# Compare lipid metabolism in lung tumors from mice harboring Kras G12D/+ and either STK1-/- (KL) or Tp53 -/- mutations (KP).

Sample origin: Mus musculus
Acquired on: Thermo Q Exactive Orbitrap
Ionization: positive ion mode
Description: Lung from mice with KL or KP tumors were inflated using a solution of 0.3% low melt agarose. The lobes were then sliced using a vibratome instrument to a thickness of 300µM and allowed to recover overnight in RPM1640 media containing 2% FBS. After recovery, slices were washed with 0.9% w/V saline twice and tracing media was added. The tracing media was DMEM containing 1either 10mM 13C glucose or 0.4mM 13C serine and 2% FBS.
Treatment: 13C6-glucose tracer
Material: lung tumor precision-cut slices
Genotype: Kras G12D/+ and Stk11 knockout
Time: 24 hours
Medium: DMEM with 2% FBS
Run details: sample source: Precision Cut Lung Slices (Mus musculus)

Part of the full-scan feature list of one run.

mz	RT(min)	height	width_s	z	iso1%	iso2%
819.726	15.80	2.7e7	25	1	39	-
818.723	15.83	4.8e7	25	-	-	-
1016.770	15.83	1.3e7	12	1	75	32
895.749	15.84	7.4e7	28	1	56	18
1019.780	15.84	1.5e7	11	1	70	22
928.832	16.00	2.9e7	24	1	65	21
894.748	16.00	1.7e7	37	-	-	-
851.780	16.06	1.4e8	17	1	54	17
848.770	16.06	8.7e7	17	1	60	23
945.764	16.06	5.9e7	17	1	62	20
942.754	16.06	5.1e7	20	1	70	26
863.820	16.06	1.1e7	17	1	59	82
861.813	16.06	9.6e6	16	-	-	-
871.748	16.18	1.2e8	15	1	55	19
868.739	16.18	9.4e7	18	1	60	24
886.822	16.18	9.8e6	24	-	-	-
928.775	16.21	1.0e7	16	1	69	-
836.807	16.30	1.2e7	31	1	60	18
993.773	16.34	5.4e7	14	-	-	-
995.780	16.38	1.4e8	12	1	66	23
992.770	16.38	7.7e7	13	-	-	-
994.776	16.38	2.4e7	13	-	-	-
1000.735	16.38	1.2e7	12	-	-	-
918.754	16.41	1.1e8	28	1	65	25
845.742	16.43	5.7e7	20	-	-	-
848.752	16.43	5.6e7	18	-	-	-
902.799	16.43	4.4e7	21	1	35	-
948.801	16.44	1.6e7	21	-	-	-
951.811	16.45	1.7e7	21	1	57	34
901.796	16.46	7.7e7	23	-	-	-
849.755	16.46	1.9e7	16	1	30	18
844.739	16.47	9.5e7	20	-	-	-
945.764	16.47	3.8e7	13	1	62	20
846.745	16.47	2.1e7	18	-	-	-
900.793	16.47	1.6e7	22	-	-	-
847.749	16.48	1.0e8	19	-	-	-
584.561	16.48	2.2e7	8	1	38	9
898.786	16.49	6.5e7	21	-	-	-
949.804	16.49	1.2e7	21	1	50	-
904.832	16.50	3.6e7	29	1	60	-
